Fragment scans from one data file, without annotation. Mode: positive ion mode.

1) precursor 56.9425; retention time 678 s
41.0374 ... 4
42.0341 ... 29
56.9411 ... 100

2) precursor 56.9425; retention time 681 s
41.0264 ... 7
42.0345 ... 42
56.9419 ... 100

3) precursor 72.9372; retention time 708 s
41.0389 ... 4
44.0144 ... 4
44.0502 ... 10
44.9941 ... 7
45.0344 ... 6
55.9344 ... 95
56.0572 ... 6
57.0578 ... 15
72.9369 ... 100

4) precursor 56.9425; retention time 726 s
41.0396 ... 6
42.0346 ... 11
43.0174 ... 10
56.9423 ... 100

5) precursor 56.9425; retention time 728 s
41.0268 ... 24
42.0338 ... 62
56.9414 ... 100

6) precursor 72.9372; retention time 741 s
42.0344 ... 4
44.9945 ... 3
54.0420 ... 2
55.0544 ... 3
55.9347 ... 69
56.0499 ... 3
57.0577 ... 13
58.0604 ... 3
72.9373 ... 100

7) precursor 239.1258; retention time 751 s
45.0342 ... 100
55.9355 ... 31
57.0690 ... 51
79.0526 ... 38
95.0477 ... 32
97.1000 ... 25
110.0692 ... 19
120.0824 ... 32
148.1111 ... 57
163.0696 ... 59
169.9208 ... 17
177.0932 ... 20
186.9259 ... 15
194.0728 ... 21
221.0679 ... 55
221.1142 ... 90
225.0093 ... 43
239.1256 ... 93

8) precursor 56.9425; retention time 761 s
42.0326 ... 4
56.9422 ... 100

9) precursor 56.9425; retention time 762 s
41.0389 ... 10
42.0344 ... 23
56.9422 ... 100

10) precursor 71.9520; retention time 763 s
42.0341 ... 57
44.0132 ... 7
44.0498 ... 11
55.0548 ... 76
55.9333 ... 4
56.0495 ... 58
57.0578 ... 100
71.9523 ... 58

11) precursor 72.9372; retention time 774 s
42.0345 ... 6
44.9970 ... 9
53.0391 ... 3
55.0558 ... 3
55.9345 ... 100
56.0504 ... 10
56.9651 ... 4
57.0573 ... 25
58.0609 ... 7
72.9368 ... 90

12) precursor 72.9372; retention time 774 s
42.0345 ... 11
44.9944 ... 4
53.0391 ... 7
55.9345 ... 93
56.0586 ... 8
57.0583 ... 10
72.9371 ... 100

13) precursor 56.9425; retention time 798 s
42.0345 ... 32
56.9417 ... 100

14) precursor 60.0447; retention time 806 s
41.0426 ... 8
42.0506 ... 100
43.0345 ... 32
43.0448 ... 24
44.0000 ... 6
44.0381 ... 4
44.0665 ... 75
45.0742 ... 11

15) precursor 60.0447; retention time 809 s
42.0501 ... 58
43.0338 ... 36
43.0449 ... 9
44.0662 ... 100
45.0740 ... 27

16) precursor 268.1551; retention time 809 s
43.0709 ... 8
44.0664 ... 5
56.0676 ... 88
58.0838 ... 8
72.1003 ... 79
74.0797 ... 43
84.0653 ... 5
91.0748 ... 4
98.1174 ... 49
116.1287 ... 43
119.0716 ... 4
137.0821 ... 4
145.0877 ... 88
165.0778 ... 31
191.0940 ... 100
226.1316 ... 39
250.1679 ... 5

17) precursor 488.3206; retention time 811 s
60.0623 ... 8
70.0851 ... 10
72.0988 ... 8
86.1167 ... 29
110.0938 ... 23
112.1074 ... 25
156.1373 ... 7
158.1146 ... 14
169.1564 ... 8
173.1520 ... 26
175.1439 ... 100
201.1486 ... 26
213.0929 ... 8
238.1016 ... 9
245.0981 ... 8
271.2011 ... 82
453.2921 ... 8
471.3104 ... 25

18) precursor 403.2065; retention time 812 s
70.0844 ... 16
87.0758 ... 22
88.0596 ... 8
112.1086 ... 14
158.1153 ... 23
175.1423 ... 100
184.0950 ... 13
212.0908 ... 14
229.1171 ... 21
255.1332 ... 11
272.1584 ... 26
282.1433 ... 13
309.1429 ... 8
335.1215 ... 8
352.1483 ... 26
368.1891 ... 12
369.1746 ... 20
386.1999 ... 76

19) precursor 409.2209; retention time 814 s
110.0928 ... 6
197.1259 ... 4
208.0952 ... 7
225.1222 ... 74
226.1255 ... 5
232.1418 ... 3
278.1478 ... 13
296.1586 ... 100
297.1615 ... 6
350.2054 ... 4

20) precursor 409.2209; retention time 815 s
110.0932 ... 5
166.0837 ... 3
197.1264 ... 6
208.0962 ... 8
225.1221 ... 84
226.1249 ... 4
237.1221 ... 5
278.1471 ... 11
296.1586 ... 100
297.1618 ... 9
350.2037 ... 3

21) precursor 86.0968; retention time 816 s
40.9869 ... 5
41.0546 ... 73
42.0500 ... 3
43.0709 ... 57
43.9691 ... 4
44.0297 ... 7
44.0664 ... 100
56.0671 ... 10
58.0464 ... 4

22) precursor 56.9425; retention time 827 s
42.0340 ... 27
56.9419 ... 100

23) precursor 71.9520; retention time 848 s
41.0396 ... 14
42.0343 ... 58
43.0189 ... 4
44.0499 ... 9
53.0383 ... 7
55.0545 ... 83
55.9562 ... 3
56.0492 ... 78
57.0578 ... 100
57.1629 ... 4
71.9518 ... 96

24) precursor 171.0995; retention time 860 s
52.9478 ... 26
53.9463 ... 13
56.9420 ... 58
56.9631 ... 14
68.9334 ... 40
69.0423 ... 13
71.0004 ... 28
72.0792 ... 45
79.0544 ... 23
93.9729 ... 100
94.9751 ... 34
96.9376 ... 22
97.9376 ... 13
128.0486 ... 36
137.9609 ... 32
139.9994 ... 53

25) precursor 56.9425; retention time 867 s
42.0342 ... 20
56.9422 ... 100

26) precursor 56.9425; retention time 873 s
41.0267 ... 12
42.0340 ... 36
51.9841 ... 4
54.9391 ... 4
56.9414 ... 100

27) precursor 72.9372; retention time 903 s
41.0130 ... 4
55.0545 ... 7
55.9347 ... 97
56.0512 ... 5
56.9664 ... 4
57.0565 ... 12
58.0620 ... 6
72.9370 ... 100

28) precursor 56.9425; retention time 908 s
41.0261 ... 8
42.0339 ... 13
56.9420 ... 100

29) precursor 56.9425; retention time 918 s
41.0398 ... 15
42.0343 ... 31
42.9556 ... 12
56.9424 ... 100

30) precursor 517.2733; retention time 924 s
72.0794 ... 6
132.0819 ... 6
166.0840 ... 6
175.1181 ... 16
188.1378 ... 9
271.1021 ... 8
275.1182 ... 8
276.0389 ... 19
289.1599 ... 86
289.1994 ... 9
301.1145 ... 12
344.1549 ... 10
364.9783 ... 6
386.1776 ... 7
402.4446 ... 6
482.5764 ... 11
483.2143 ... 10
517.2708 ... 100

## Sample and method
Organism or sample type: Homo sapiens
MS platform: 6545 Q-TOF LC/MS
Study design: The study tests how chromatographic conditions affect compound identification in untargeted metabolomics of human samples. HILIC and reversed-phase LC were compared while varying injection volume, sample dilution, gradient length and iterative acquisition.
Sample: dose: 15 uL injection
Dataset: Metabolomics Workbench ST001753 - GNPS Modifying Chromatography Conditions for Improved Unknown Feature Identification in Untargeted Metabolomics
